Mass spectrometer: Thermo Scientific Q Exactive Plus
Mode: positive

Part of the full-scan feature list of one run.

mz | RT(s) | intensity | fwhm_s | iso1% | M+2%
479.7936 | 619 | 5.2e5 | 6 | 53 | -
471.5311 | 619 | 5.1e5 | 5 | - | -
475.7876 | 619 | 5.1e5 | 4 | - | -
445.2450 | 619 | 4.6e5 | 6 | 28 | -
502.5678 | 620 | 3.0e6 | 4 | 65 | -
490.0488 | 620 | 2.4e6 | 4 | - | -
453.2567 | 620 | 2.0e6 | 6 | 44 | -
507.5766 | 620 | 1.7e6 | 4 | - | -
490.5509 | 620 | 7.0e5 | 4 | - | -
499.0635 | 620 | 6.3e5 | 4 | - | -
452.3116 | 620 | 6.2e5 | 4 | 24 | -
382.2797 | 620 | 6.0e5 | 11 | 23 | -
492.9661 | 620 | 4.9e5 | 7 | - | -
436.2303 | 620 | 4.6e5 | 6 | - | -
635.0463 | 621 | 4.9e5 | 6 | 24 | 23
391.2840 | 621 | 2.3e6 | 7 | 25 | -
517.6566 | 621 | 2.1e6 | 5 | 79 | -
499.5637 | 621 | 2.0e6 | 6 | - | -
659.7388 | 621 | 1.5e6 | 6 | 88 | -
482.2594 | 621 | 7.8e5 | 9 | 53 | -
511.9813 | 621 | 7.6e5 | 5 | - | -
495.3072 | 621 | 7.0e5 | 5 | - | -
654.0633 | 621 | 6.7e5 | 5 | 77 | -
495.0563 | 621 | 6.5e5 | 6 | 51 | -
482.2866 | 621 | 6.0e5 | 6 | 57 | -
426.3211 | 621 | 6.0e5 | 4 | 33 | -
506.3072 | 621 | 4.9e5 | 4 | 75 | -
482.5375 | 621 | 4.6e5 | 5 | - | -
373.2736 | 621 | 4.6e5 | 4 | - | -
505.0610 | 622 | 3.5e6 | 3 | 55 | -
505.3119 | 622 | 3.5e6 | 3 | - | -
513.8251 | 622 | 3.4e6 | 3 | - | -
513.5742 | 622 | 3.2e6 | 3 | 60 | -
500.8044 | 622 | 3.1e6 | 3 | 54 | -
501.0553 | 622 | 3.1e6 | 3 | - | -
509.3176 | 622 | 2.9e6 | 3 | 52 | -
509.5685 | 622 | 2.9e6 | 4 | - | -
684.4297 | 622 | 2.8e6 | 4 | 99 | -
518.5829 | 622 | 2.4e6 | 3 | - | -
499.3128 | 622 | 2.0e6 | 6 | 58 | -
678.7542 | 622 | 1.3e6 | 3 | 102 | -
673.0787 | 622 | 1.0e6 | 4 | 102 | -
510.0699 | 622 | 8.6e5 | 3 | - | -
667.4033 | 622 | 8.1e5 | 3 | 107 | -
501.5571 | 622 | 7.9e5 | 3 | - | -
486.7939 | 622 | 7.5e5 | 4 | 30 | -
505.8133 | 622 | 7.5e5 | 3 | - | -
514.3267 | 622 | 7.2e5 | 4 | - | -
490.8001 | 622 | 6.7e5 | 6 | 56 | -
486.5431 | 622 | 6.6e5 | 4 | 61 | -
491.0505 | 622 | 6.4e5 | 6 | 50 | 36
648.3882 | 622 | 5.3e5 | 5 | 102 | -
1017.6278 | 622 | 4.8e5 | 5 | 121 | -
500.0651 | 622 | 4.8e5 | 5 | - | -
642.7135 | 622 | 4.5e5 | 6 | 101 | -
502.2692 | 623 | 1.5e6 | 4 | 50 | -
649.7223 | 623 | 5.2e5 | 6 | 81 | -
1020.5578 | 623 | 4.9e5 | 4 | 53 | -
510.7826 | 624 | 3.0e6 | 4 | 50 | -
507.6411 | 624 | 5.7e5 | 5 | 50 | -
511.0716 | 624 | 5.3e5 | 6 | - | -
510.3193 | 625 | 2.3e6 | 6 | 57 | -
510.5701 | 625 | 2.0e6 | 6 | - | -
532.6664 | 625 | 1.6e6 | 4 | - | -
674.4142 | 625 | 1.1e6 | 6 | 98 | -
497.5498 | 625 | 9.3e5 | 5 | 45 | -
506.0630 | 625 | 8.2e5 | 6 | 67 | -
497.8007 | 625 | 8.1e5 | 3 | - | -
501.8065 | 625 | 7.5e5 | 6 | 62 | -
502.0570 | 625 | 7.4e5 | 5 | - | -
533.0003 | 625 | 7.1e5 | 4 | - | -
493.5438 | 625 | 6.9e5 | 5 | - | -
493.2959 | 625 | 5.5e5 | 9 | 62 | -
668.7389 | 625 | 4.7e5 | 5 | 115 | -
663.0630 | 625 | 4.4e5 | 5 | 100 | -
524.8315 | 625 | 3.3e6 | 4 | - | -
524.5807 | 625 | 3.2e6 | 4 | 63 | -
516.3184 | 625 | 3.1e6 | 4 | 26 | -
511.8108 | 625 | 3.0e6 | 3 | 60 | -
516.0674 | 625 | 3.0e6 | 4 | 66 | -
512.0617 | 625 | 3.0e6 | 3 | - | -
520.3240 | 625 | 3.0e6 | 4 | 61 | -
520.5750 | 625 | 2.8e6 | 4 | - | -
529.5893 | 625 | 2.5e6 | 4 | - | -
699.1050 | 625 | 2.1e6 | 4 | 115 | -
687.7541 | 625 | 8.5e5 | 4 | 102 | -
512.5635 | 625 | 8.4e5 | 4 | - | -
521.0764 | 625 | 7.9e5 | 4 | - | -
516.8199 | 625 | 7.8e5 | 4 | 103 | -
693.4293 | 625 | 7.5e5 | 4 | 108 | -
525.3334 | 625 | 7.5e5 | 4 | - | -
682.0786 | 625 | 7.0e5 | 3 | 102 | -
526.6565 | 625 | 6.7e5 | 5 | 83 | -
520.9812 | 625 | 5.9e5 | 5 | - | -
1039.6410 | 625 | 4.4e5 | 5 | 113 | -
504.2724 | 626 | 1.0e6 | 7 | 47 | -
420.2589 | 626 | 5.3e5 | 4 | 22 | -
664.3979 | 626 | 4.6e5 | 6 | 83 | -
521.3267 | 627 | 2.3e6 | 6 | 58 | -
689.0896 | 627 | 7.5e5 | 6 | 99 | -
